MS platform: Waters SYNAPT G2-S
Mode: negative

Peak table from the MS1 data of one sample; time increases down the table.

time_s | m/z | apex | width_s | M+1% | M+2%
60 | 245.012 | 8.0e2 | 4 | - | -
60 | 292.049 | 4.9e2 | 8 | - | -
60 | 417.033 | 3.2e2 | 8 | - | -
61 | 220.976 | 3.6e3 | 3 | - | -
61 | 150.042 | 3.4e3 | 3 | - | -
61 | 281.027 | 2.3e3 | 6 | - | -
61 | 195.032 | 2.3e3 | 4 | - | -
61 | 418.109 | 2.0e3 | 3 | - | -
61 | 419.119 | 1.3e3 | 5 | 15 | -
61 | 258.061 | 7.3e2 | 3 | - | -
61 | 297.002 | 6.8e2 | 4 | - | -
61 | 469.056 | 5.9e2 | 3 | - | -
61 | 331.067 | 5.2e2 | 8 | - | -
61 | 184.985 | 5.1e2 | 5 | - | -
61 | 246.062 | 5.0e2 | 4 | - | -
61 | 250.039 | 4.0e2 | 9 | - | -
61 | 499.017 | 3.3e2 | 3 | - | -
61 | 237.007 | 2.5e2 | 6 | - | -
61 | 400.100 | 2.3e2 | 8 | - | -
62 | 455.086 | 3.9e3 | 5 | - | -
62 | 470.093 | 3.1e3 | 4 | - | -
62 | 170.045 | 2.5e3 | 4 | - | -
62 | 233.012 | 2.4e3 | 3 | - | -
62 | 144.066 | 1.8e3 | 4 | - | -
62 | 151.039 | 1.7e3 | 4 | - | -
62 | 477.088 | 1.7e3 | 5 | 18 | -
62 | 145.014 | 9.6e2 | 4 | - | -
62 | 102.056 | 7.7e2 | 4 | - | -
62 | 141.019 | 6.5e2 | 9 | - | -
62 | 615.226 | 6.1e2 | 4 | - | -
62 | 309.076 | 5.8e2 | 3 | - | -
62 | 383.119 | 5.8e2 | 4 | - | -
62 | 100.076 | 5.4e2 | 6 | - | -
62 | 126.056 | 4.3e2 | 6 | - | -
62 | 571.071 | 4.2e2 | 6 | - | -
62 | 570.119 | 4.2e2 | 5 | - | -
62 | 400.012 | 2.8e2 | 9 | - | -
63 | 236.971 | 2.9e3 | 5 | - | -
63 | 142.050 | 2.4e3 | 3 | - | -
63 | 315.071 | 1.8e3 | 3 | - | -
63 | 100.040 | 1.3e3 | 3 | - | -
63 | 324.075 | 1.3e3 | 6 | - | -
63 | 293.033 | 1.3e3 | 4 | - | -
63 | 186.041 | 1.2e3 | 4 | - | -
63 | 238.038 | 6.8e2 | 7 | - | -
63 | 284.087 | 6.7e2 | 3 | - | -
63 | 321.081 | 5.2e2 | 4 | - | -
63 | 435.076 | 4.1e2 | 5 | - | -
63 | 291.066 | 2.8e2 | 10 | - | -
64 | 524.112 | 3.8e3 | 3 | - | -
64 | 180.066 | 2.4e3 | 6 | - | -
64 | 364.126 | 9.3e2 | 3 | - | -
64 | 551.162 | 6.0e2 | 8 | - | -
64 | 322.055 | 3.7e2 | 6 | - | -
65 | 201.088 | 2.1e3 | 4 | - | -
65 | 160.061 | 2.1e3 | 7 | - | -
65 | 199.006 | 1.7e3 | 6 | - | -
65 | 168.980 | 1.3e3 | 6 | - | -
65 | 279.072 | 1.2e3 | 5 | - | -
65 | 303.083 | 9.7e2 | 5 | - | -
65 | 303.067 | 6.2e2 | 4 | - | -
65 | 295.060 | 5.8e2 | 3 | - | -
65 | 221.066 | 4.5e2 | 6 | - | -
65 | 397.008 | 4.2e2 | 3 | - | -
65 | 283.008 | 3.7e2 | 4 | - | -
65 | 247.039 | 3.0e2 | 12 | - | -
65 | 312.070 | 2.6e2 | 8 | - | -
66 | 317.051 | 3.2e3 | 5 | - | -
66 | 354.082 | 3.1e3 | 5 | 11 | -
66 | 135.029 | 1.8e3 | 7 | - | -
66 | 493.124 | 1.2e3 | 6 | - | -
66 | 310.095 | 1.2e3 | 4 | - | -
66 | 131.034 | 1.2e3 | 5 | - | -
66 | 296.116 | 1.0e3 | 12 | - | -
66 | 207.014 | 7.8e2 | 5 | - | -
66 | 396.053 | 7.7e2 | 6 | - | -
66 | 404.030 | 6.1e2 | 4 | - | -
66 | 373.036 | 4.3e2 | 9 | - | -
66 | 327.132 | 3.5e2 | 14 | - | -
66 | 244.971 | 2.4e2 | 6 | - | -
66 | 114.027 | 2.4e2 | 18 | - | -
68 | 581.173 | 4.1e3 | 5 | 23 | -
68 | 281.028 | 1.6e3 | 5 | - | -
68 | 418.109 | 1.4e3 | 7 | - | -
68 | 103.039 | 9.2e2 | 6 | - | -
68 | 314.100 | 6.1e2 | 6 | - | -
68 | 286.007 | 4.2e2 | 13 | - | -
68 | 325.054 | 3.3e2 | 8 | - | -
68 | 279.018 | 3.1e2 | 9 | - | -
68 | 239.067 | 3.1e2 | 8 | - | -
68 | 228.996 | 2.8e2 | 7 | - | -
68 | 298.024 | 2.8e2 | 5 | - | -
68 | 173.045 | 2.7e2 | 17 | - | -
69 | 173.986 | 1.7e3 | 5 | - | -
69 | 100.040 | 1.4e3 | 5 | - | -
69 | 257.028 | 1.2e3 | 6 | - | -
69 | 368.059 | 1.2e3 | 3 | - | -
69 | 272.040 | 1.1e3 | 5 | - | -
69 | 190.965 | 9.5e2 | 5 | - | -
69 | 345.043 | 8.8e2 | 6 | - | -
69 | 286.104 | 8.6e2 | 6 | - | -
69 | 206.048 | 7.1e2 | 8 | - | -
69 | 314.018 | 6.8e2 | 8 | - | -
69 | 225.052 | 6.6e2 | 8 | - | -
69 | 273.000 | 4.9e2 | 6 | - | -
69 | 294.064 | 2.9e2 | 14 | - | -
70 | 142.050 | 2.8e3 | 4 | - | -
70 | 357.086 | 1.5e3 | 5 | - | -
70 | 130.051 | 1.5e3 | 5 | - | -
70 | 217.034 | 1.2e3 | 6 | - | -
70 | 232.082 | 9.3e2 | 4 | - | -
70 | 300.072 | 9.1e2 | 8 | - | -
70 | 199.024 | 8.1e2 | 9 | - | -
70 | 155.034 | 5.6e2 | 7 | - | -
70 | 262.039 | 5.5e2 | 8 | - | -
70 | 218.048 | 5.5e2 | 4 | - | -
70 | 304.103 | 5.0e2 | 14 | - | -
70 | 222.044 | 4.9e2 | 5 | - | -
70 | 305.046 | 4.6e2 | 8 | - | -
70 | 199.072 | 4.1e2 | 7 | - | -
70 | 246.098 | 3.7e2 | 9 | - | -
70 | 216.087 | 3.5e2 | 5 | - | -
70 | 306.066 | 2.2e2 | 11 | - | -
70 | 203.055 | 2.2e2 | 22 | - | -
71 | 206.996 | 3.0e3 | 5 | - | -
71 | 159.029 | 2.9e3 | 6 | - | -
71 | 302.088 | 2.5e3 | 5 | - | -
71 | 346.056 | 2.1e3 | 3 | - | -
71 | 115.040 | 1.6e3 | 6 | - | -
71 | 160.025 | 1.4e3 | 5 | - | -
71 | 250.075 | 1.2e3 | 7 | - | -
71 | 546.093 | 1.1e3 | 6 | - | -
71 | 273.951 | 7.7e2 | 4 | - | -
71 | 358.089 | 6.2e2 | 5 | - | -
71 | 608.186 | 4.6e2 | 4 | - | -
71 | 663.131 | 4.5e2 | 6 | - | -
71 | 365.156 | 4.3e2 | 7 | - | -
71 | 361.113 | 3.7e2 | 4 | - | -
71 | 111.019 | 2.8e2 | 6 | - | -
71 | 205.071 | 2.6e2 | 16 | - | -
71 | 129.055 | 2.5e2 | 12 | - | -
72 | 200.056 | 3.4e3 | 4 | - | -
72 | 101.024 | 1.7e3 | 5 | - | -
72 | 156.066 | 1.3e3 | 4 | - | -
72 | 187.024 | 1.2e3 | 5 | - | -
72 | 197.045 | 6.5e2 | 4 | - | -
72 | 395.110 | 4.8e2 | 8 | - | -
72 | 214.017 | 4.3e2 | 6 | - | -
72 | 369.044 | 3.1e2 | 4 | - | -
72 | 290.089 | 2.5e2 | 7 | - | -
73 | 174.076 | 3.6e3 | 4 | - | -
73 | 260.022 | 3.5e3 | 4 | - | -
73 | 218.066 | 2.9e3 | 4 | - | -
73 | 381.056 | 2.0e3 | 3 | - | -
73 | 170.082 | 1.6e3 | 4 | - | -
73 | 170.045 | 1.4e3 | 4 | - | -
73 | 188.056 | 1.3e3 | 5 | - | -
73 | 329.051 | 1.2e3 | 6 | - | -
73 | 223.108 | 1.1e3 | 4 | - | -
73 | 271.082 | 1.1e3 | 4 | - | -
73 | 363.087 | 8.5e2 | 6 | - | -
73 | 254.067 | 7.5e2 | 5 | - | -
73 | 261.054 | 6.4e2 | 4 | - | -
73 | 272.077 | 6.1e2 | 6 | - | -
73 | 361.077 | 4.8e2 | 5 | - | -
73 | 120.012 | 4.2e2 | 7 | - | -
73 | 429.126 | 3.8e2 | 10 | - | -
73 | 367.027 | 3.3e2 | 11 | - | -
73 | 176.082 | 2.9e2 | 5 | - | -
73 | 179.056 | 2.6e2 | 11 | - | -
73 | 151.039 | 2.4e2 | 9 | - | -
73 | 459.103 | 2.3e2 | 5 | - | -
74 | 319.066 | 3.5e3 | 4 | - | -
74 | 222.991 | 3.3e3 | 5 | - | -
74 | 402.995 | 2.4e3 | 5 | - | -
74 | 622.188 | 1.6e3 | 4 | - | -
74 | 257.077 | 1.3e3 | 4 | - | -
74 | 252.030 | 1.2e3 | 7 | - | -
74 | 403.099 | 1.1e3 | 4 | - | -
74 | 629.053 | 6.0e2 | 4 | - | -
74 | 195.009 | 4.5e2 | 3 | - | -
74 | 128.071 | 4.4e2 | 6 | - | -
74 | 276.108 | 2.9e2 | 13 | - | -
75 | 308.081 | 3.3e3 | 5 | - | -
75 | 162.022 | 3.1e3 | 8 | - | -
75 | 418.969 | 2.5e3 | 4 | - | -
75 | 172.061 | 2.1e3 | 4 | - | -
75 | 204.981 | 2.0e3 | 5 | - | -
75 | 204.087 | 1.2e3 | 8 | - | -
75 | 412.985 | 8.3e2 | 5 | - | -
75 | 230.066 | 7.3e2 | 6 | - | -
75 | 494.089 | 4.7e2 | 6 | - | -
75 | 275.075 | 4.5e2 | 6 | - | -
75 | 389.108 | 4.1e2 | 5 | - | -
75 | 331.011 | 3.4e2 | 7 | - | -
75 | 182.046 | 3.0e2 | 7 | - | -
75 | 154.050 | 2.9e2 | 6 | - | -
75 | 177.076 | 2.6e2 | 6 | - | -
76 | 125.024 | 4.1e3 | 8 | - | -
76 | 165.021 | 3.3e3 | 7 | - | -
